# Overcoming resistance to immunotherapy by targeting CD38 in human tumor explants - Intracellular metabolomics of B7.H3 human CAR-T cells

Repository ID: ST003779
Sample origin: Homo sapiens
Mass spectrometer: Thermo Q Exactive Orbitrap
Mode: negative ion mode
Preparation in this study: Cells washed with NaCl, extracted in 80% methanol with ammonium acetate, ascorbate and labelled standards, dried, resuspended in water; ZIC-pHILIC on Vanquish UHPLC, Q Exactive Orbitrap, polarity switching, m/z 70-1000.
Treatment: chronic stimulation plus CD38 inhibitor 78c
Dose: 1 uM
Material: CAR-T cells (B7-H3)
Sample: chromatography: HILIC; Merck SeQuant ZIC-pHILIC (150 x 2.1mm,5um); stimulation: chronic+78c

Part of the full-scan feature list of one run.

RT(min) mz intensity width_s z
8.82 252.941 2.2e6 9 -
8.82 199.049 2.2e6 12 -
8.82 172.957 2.0e6 10 -
8.82 312.908 1.9e6 12 1
8.82 258.920 1.6e6 14 -
8.82 294.993 1.5e6 12 -
8.84 215.032 5.3e7 10 1
8.84 163.073 2.2e7 7 -
8.84 154.062 3.9e6 7 -
8.84 439.148 2.7e6 10 1
8.84 319.006 2.3e6 8 1
8.84 170.093 1.6e6 9 -
8.86 231.062 3.2e7 6 1
8.86 96.970 3.1e7 9 -
8.86 269.013 1.2e7 16 -
8.86 174.040 1.2e7 12 1
8.86 292.072 9.0e6 10 1
8.86 105.019 3.4e6 21 -
8.86 201.051 3.1e6 7 -
8.86 323.061 3.1e6 8 1
8.86 268.017 2.8e6 15 -
8.86 89.024 2.5e6 50 -
8.86 111.008 2.1e6 8 -
8.86 379.068 1.8e6 6 -
8.86 391.088 1.8e6 7 1
8.86 201.017 1.7e6 9 -
8.86 291.072 1.6e6 7 -
8.88 226.996 1.9e7 7 1
8.88 87.008 9.5e6 8 1
8.88 242.079 8.2e6 10 1
8.88 353.089 6.3e6 6 1
8.88 294.082 3.3e6 7 -
8.88 235.045 2.6e6 7 1
8.88 127.003 2.0e6 22 -
8.88 165.031 1.8e6 13 -
8.88 352.093 1.5e6 6 -
8.90 309.063 5.5e6 14 1
8.90 335.042 2.7e6 10 1
8.92 365.053 1.4e7 7 1
8.92 337.058 1.3e7 14 1
8.92 353.053 3.6e6 15 1
8.92 364.056 3.4e6 7 -
8.92 336.062 3.0e6 14 -
8.92 165.034 2.1e6 10 -
8.92 256.095 1.7e6 10 -
8.94 171.006 5.1e6 9 1
8.94 318.095 3.8e6 9 1
8.94 197.807 2.5e6 8 -
8.94 195.810 1.9e6 7 -
8.94 422.143 1.5e6 8 -
8.98 165.040 3.8e8 14 1
8.98 353.070 5.4e6 9 1
8.98 331.088 4.4e6 9 1
8.98 187.022 3.6e6 9 -
8.98 222.998 3.6e6 7 -
8.98 130.051 1.5e6 10 -
8.99 339.074 2.8e8 10 1
8.99 338.077 6.7e7 10 -
9.01 94.980 1.8e7 14 -
9.01 92.047 1.6e6 10 -
9.03 307.047 2.0e6 15 1
9.11 343.041 4.1e6 14 1
9.11 346.991 2.9e6 9 1
9.28 145.062 1.0e7 10 1
9.30 119.035 2.0e6 17 1
9.30 662.102 1.6e6 12 1
9.32 367.051 1.2e7 28 1
9.40 124.007 2.8e7 12 1
9.40 174.017 7.3e6 16 -
9.40 375.037 4.3e6 10 1
9.40 129.019 3.7e6 10 -
9.40 300.039 2.1e6 10 1
9.40 316.035 1.5e6 14 -
9.42 175.024 4.2e8 14 1
9.42 359.042 2.5e7 9 1
9.42 351.056 1.2e7 13 1
9.42 317.032 6.9e6 13 1
9.42 358.046 6.5e6 9 -
9.42 278.998 3.5e6 16 1
9.44 115.003 1.1e7 14 1
9.44 131.046 1.8e6 12 -
9.46 373.038 1.8e6 12 -
9.48 421.096 4.8e6 13 1
9.50 114.019 2.9e6 7 1
9.53 186.004 1.4e7 12 1
9.53 362.036 5.7e6 12 1
9.53 261.072 4.5e6 12 1
9.55 94.980 1.7e7 21 -
9.63 94.980 1.6e7 7 1
9.65 273.025 4.7e6 13 1
9.69 243.014 1.0e7 12 1
9.73 306.076 6.5e6 14 1
9.73 309.080 3.5e6 14 1
9.75 219.051 1.6e6 14 1
9.81 214.048 5.6e6 12 1
9.81 319.078 1.8e6 13 1
9.83 145.014 5.9e6 57 -
9.84 168.027 2.9e6 12 1
9.86 146.046 6.6e7 10 1
9.86 152.059 9.7e6 10 -
9.86 128.035 8.1e6 12 1
9.86 102.056 3.5e6 12 1
9.86 315.080 2.2e6 9 1
9.88 174.040 1.2e7 10 1
9.92 94.980 1.9e7 20 -
10.04 132.030 1.6e7 10 1
10.04 137.040 1.0e7 10 -
10.08 75.009 3.6e6 10 1
10.10 171.006 1.0e7 10 1
10.10 435.078 6.5e6 14 1
10.10 426.022 3.0e6 13 1
10.10 160.025 2.6e6 31 1
10.15 337.105 4.4e6 13 1
10.17 277.056 8.5e6 21 1
10.25 351.102 2.3e6 13 1
10.27 164.056 4.8e7 17 1
10.27 186.038 2.1e6 16 1
10.27 268.029 2.1e6 17 -
10.29 364.069 2.9e6 19 1
10.29 89.024 2.2e6 19 -
10.29 606.074 1.6e6 14 1
10.33 117.019 1.7e6 22 -
10.35 87.009 1.0e7 8 -
10.35 111.008 5.0e6 8 -
10.37 94.980 2.1e7 34 -
10.41 99.009 3.5e6 10 -
10.42 87.009 1.3e7 5 -
10.48 111.008 7.3e6 8 1
10.48 165.040 4.7e6 24 1
10.50 147.030 5.1e7 23 1
10.50 409.043 4.7e7 16 1
10.50 129.019 4.2e7 22 1
10.50 391.032 3.6e7 16 1
10.50 87.009 1.5e7 16 1
10.50 408.046 1.2e7 16 -
10.50 390.036 9.0e6 17 -
10.50 99.009 4.1e6 16 1
10.50 85.029 2.9e6 15 1
10.50 294.993 2.1e6 27 -
10.50 423.039 1.9e6 19 -
10.50 245.030 1.7e6 16 -
10.50 152.980 1.7e6 23 -
10.52 191.019 8.1e7 23 1
10.52 209.030 2.0e7 22 1
10.52 427.053 1.8e7 16 1
10.52 401.057 1.4e7 20 1
10.52 383.046 1.4e7 21 1
10.52 101.024 1.2e7 12 1
10.52 426.057 4.3e6 16 -
10.52 145.014 4.2e6 7 -
10.54 111.008 7.8e6 7 1
10.54 419.067 6.1e6 19 1
10.56 407.027 4.7e6 12 1
10.56 145.014 4.3e6 14 -
10.56 425.037 3.0e6 12 1
10.58 94.980 2.0e7 8 -
10.58 163.024 2.4e6 14 1
10.58 207.014 2.3e6 12 1
10.58 105.019 1.8e6 23 -
10.64 247.030 2.6e6 13 -
10.70 94.980 2.0e7 22 -
10.75 103.003 1.7e6 12 -
10.79 128.035 8.7e6 13 1
10.79 172.025 4.2e6 11 1
10.79 86.025 1.9e6 12 -
10.81 105.019 1.2e7 6 -
10.83 337.088 1.6e6 20 -
10.87 177.004 2.1e6 16 1
10.89 179.056 1.5e7 12 1
10.89 105.019 1.5e7 12 1
10.89 133.014 1.2e7 11 1
10.89 96.969 3.5e6 23 -
10.89 365.053 1.8e6 8 1
10.89 115.003 1.6e6 12 -
10.91 243.062 1.6e6 11 1
10.93 345.057 4.7e6 12 1
10.95 273.072 3.6e6 12 1
10.97 505.988 9.6e6 13 1
10.97 527.955 2.0e6 16 1
10.97 142.998 1.5e6 12 -
11.03 94.980 1.8e7 5 -
11.03 245.030 2.1e6 11 1
11.05 319.030 2.5e6 9 1
11.05 75.009 1.8e6 15 -
11.11 393.011 4.2e6 15 1
11.11 407.027 2.5e6 9 1
11.11 272.040 1.7e6 12 1
11.20 423.022 2.6e8 15 1
11.20 422.026 6.3e7 15 -
11.20 459.000 1.9e6 15 1
11.20 456.992 1.9e6 13 1
11.20 307.047 1.6e6 15 1
11.22 135.030 2.4e8 21 1
11.22 207.014 5.4e7 17 1
11.22 136.033 1.1e7 21 -
11.22 437.018 4.3e6 13 1
11.22 351.037 3.1e6 20 1
11.22 415.036 3.0e6 16 -
11.22 379.032 1.7e6 17 1
11.22 157.011 1.5e6 29 -
11.24 228.996 2.1e6 36 -
11.26 423.045 1.5e6 12 -
11.28 94.980 2.2e7 20 -
11.34 310.988 3.9e6 32 -
11.36 156.030 5.8e6 16 1
11.36 388.965 2.9e6 25 -
11.38 239.003 2.1e6 37 -
11.42 105.019 2.4e6 9 1
11.49 94.980 1.9e7 5 -
11.57 204.999 1.7e6 18 -
11.61 335.006 2.3e6 8 1
11.63 118.998 9.4e6 11 1
11.65 300.949 1.7e6 12 -
11.65 178.982 1.6e6 11 -
11.67 201.004 4.1e6 20 1
11.67 149.009 2.8e6 9 1
11.73 88.988 2.1e6 36 -
11.85 313.004 2.2e7 8 1
11.85 165.040 8.9e6 9 1
11.85 88.988 7.8e6 6 -
11.85 390.981 7.6e6 8 1
11.85 312.007 5.6e6 8 -
11.85 209.030 5.0e6 11 1
11.85 362.084 1.9e6 14 1
11.85 389.985 1.8e6 8 -
11.90 88.988 4.6e7 5 -
11.96 307.011 4.1e6 9 1
11.96 617.153 2.1e6 12 1
11.96 76.970 1.5e6 20 -
11.98 88.988 1.2e8 7 1
11.98 220.939 2.5e7 9 1
11.98 298.916 1.8e7 8 -
11.98 270.938 1.2e7 18 -
11.98 148.954 5.7e6 9 1
11.98 282.956 5.2e6 8 1
11.98 376.894 4.3e6 8 1
11.98 132.995 2.8e6 9 1
11.98 299.915 1.8e6 7 1
12.00 94.980 2.1e7 19 -
12.00 204.979 2.0e6 7 1
12.04 210.972 1.9e7 19 1
12.04 200.965 3.9e6 16 1
12.04 290.946 2.9e6 18 1
12.04 110.970 2.3e6 15 -
12.06 288.949 4.0e7 20 -
12.06 287.953 9.8e6 20 -
12.06 209.976 4.6e6 19 1
12.06 348.916 3.6e6 20 1
12.06 269.942 2.8e6 18 -
12.08 366.927 9.0e6 20 1
12.08 289.948 4.2e6 19 1
12.08 198.954 2.4e6 26 -
12.10 365.930 2.3e6 20 -
12.12 94.980 1.9e7 13 -
12.22 96.960 3.2e6 8 -
12.22 129.019 1.5e6 6 -
12.24 100.985 2.3e6 7 -
12.28 372.970 6.6e6 13 1
12.28 294.993 4.7e6 12 1
12.28 173.009 2.0e6 13 1
12.28 371.974 1.6e6 13 -
12.30 191.019 4.8e7 14 1
12.30 111.008 3.5e6 14 1
12.30 129.019 2.3e6 13 1
12.36 94.980 1.8e7 13 -
12.49 321.046 2.9e6 12 1
12.53 94.980 1.7e7 8 -
12.55 261.025 1.9e6 14 1
12.57 317.062 1.9e6 14 1
12.67 175.024 2.3e6 12 1
12.69 94.980 1.7e7 36 -
12.69 333.046 1.8e6 23 1
12.71 194.905 1.7e6 34 -
12.77 319.030 3.1e6 14 1
13.09 116.983 2.6e7 26 -
13.41 189.004 1.7e7 12 1
13.49 94.980 1.6e7 23 1
13.54 347.025 8.1e6 14 1
13.54 142.998 2.1e6 13 1
13.56 140.983 2.5e6 17 1
13.68 94.980 1.6e7 31 -
13.74 127.003 5.6e6 13 1
14.08 94.980 1.6e7 5 -
14.10 173.104 6.1e6 19 1
14.11 172.958 7.5e6 258 -
14.11 183.112 5.0e6 19 -
14.11 154.947 2.2e6 256 -
14.11 232.924 1.7e6 254 -
14.27 94.980 1.5e7 12 -
14.53 347.025 1.7e6 18 1
14.75 194.905 1.6e7 38 -
14.75 272.883 7.2e6 37 -
14.75 116.928 2.0e6 35 -
14.77 195.905 2.7e6 36 1
14.77 350.860 1.5e6 49 1
14.82 94.980 1.6e7 41 -
15.50 94.980 1.4e7 6 -
15.58 94.980 1.5e7 10 -
16.46 94.980 2.1e7 13 -
16.98 94.980 1.4e7 13 -
17.40 94.980 1.6e7 36 -
17.50 100.985 5.7e6 6 -
17.60 144.975 3.4e6 7 -
17.64 80.011 6.1e6 6 -
17.75 144.975 1.1e7 8 -
17.77 122.967 6.1e7 11 -
17.77 140.978 2.0e7 11 -
17.77 80.011 1.0e7 26 -
17.77 484.849 5.2e6 23 -
17.77 246.942 4.3e6 24 -
17.77 402.871 3.8e6 24 -
17.79 579.810 1.1e7 20 -
17.79 163.963 3.3e6 29 -
17.79 758.756 3.1e6 20 -
17.79 719.765 2.6e6 20 -
17.79 760.755 1.8e6 21 -
17.79 749.764 1.5e6 6 -
17.81 526.827 5.2e6 20 -
17.83 367.881 8.1e7 22 -
17.83 100.985 5.9e7 28 1
17.83 166.957 3.0e7 32 1
17.83 184.967 2.5e7 32 -
17.83 206.949 2.0e7 30 -
17.83 368.383 8.6e6 20 -
17.83 401.369 7.0e6 20 1
17.83 272.921 6.2e6 26 -
17.83 164.964 3.3e6 28 -
17.83 696.773 2.3e6 18 -
17.83 296.907 2.0e6 25 -
17.83 134.973 1.9e6 30 -
17.85 162.960 2.8e8 30 -
17.85 400.867 2.3e8 23 -
17.85 347.885 8.7e7 22 1
17.85 612.797 5.8e7 21 1
17.85 506.831 5.2e7 23 1
17.85 824.726 3.4e7 20 1
17.85 718.762 2.9e7 17 -
17.85 930.690 2.0e7 18 1
17.85 559.814 1.9e7 20 1
17.85 738.758 1.4e7 18 1
17.85 771.745 1.4e7 16 1
17.85 144.975 1.4e7 17 1
17.85 202.952 1.0e7 28 -
17.85 844.724 8.0e6 15 1
17.85 348.387 7.8e6 22 2
17.85 453.849 7.2e6 22 1
17.85 877.709 6.7e6 16 1
17.85 908.707 5.4e6 20 1
17.85 983.673 2.7e6 17 -
17.85 970.685 2.4e6 17 -
17.85 944.024 1.9e6 16 -
17.85 277.924 1.5e6 25 -
17.87 228.931 2.6e8 26 1
17.87 334.895 1.9e8 24 1
17.87 294.903 1.3e8 25 -
17.87 268.923 9.7e7 25 1
17.87 440.859 8.8e7 23 1
17.87 188.939 7.0e7 29 -
17.87 546.823 3.1e7 23 1
17.87 665.778 2.2e7 18 1
17.87 140.978 2.1e7 21 -
17.87 632.793 2.1e7 18 1
17.87 685.776 2.0e7 18 1
17.87 791.741 1.0e7 17 1
17.87 652.789 5.0e6 23 -
17.87 789.405 4.4e6 10 -
17.87 950.689 4.3e6 17 -
17.87 767.416 4.0e6 14 -
17.87 860.049 3.7e6 14 -
17.87 838.060 3.3e6 11 -
17.87 560.316 2.9e6 17 2
17.87 739.259 2.6e6 20 2
17.87 825.228 2.3e6 14 -
17.87 864.719 2.3e6 21 -
17.87 966.013 1.9e6 11 -
17.87 789.740 1.6e6 10 -
17.89 897.705 6.5e6 17 1
17.89 480.852 4.6e6 22 -
17.89 368.884 4.6e6 21 -
17.89 666.280 3.9e6 18 2
17.89 719.263 3.7e6 18 -
17.89 686.278 3.6e6 17 2
17.89 772.247 3.5e6 17 -
17.89 873.380 3.2e6 16 -
17.89 633.294 2.9e6 18 2
17.89 792.243 2.0e6 15 2
17.89 580.312 1.7e6 18 2
17.89 845.227 1.6e6 18 -
17.89 898.208 1.5e6 18 2
17.90 312.913 2.6e7 25 -
17.90 401.870 1.1e7 23 -
17.90 314.899 8.5e6 23 -
17.90 96.988 6.4e6 32 -
17.90 802.739 4.1e6 20 -
17.90 732.092 4.1e6 15 -
17.90 683.441 3.8e6 18 -
17.90 654.788 3.8e6 21 -
17.90 895.370 3.1e6 15 -
17.90 162.967 2.2e6 28 -
17.90 866.720 2.2e6 16 -
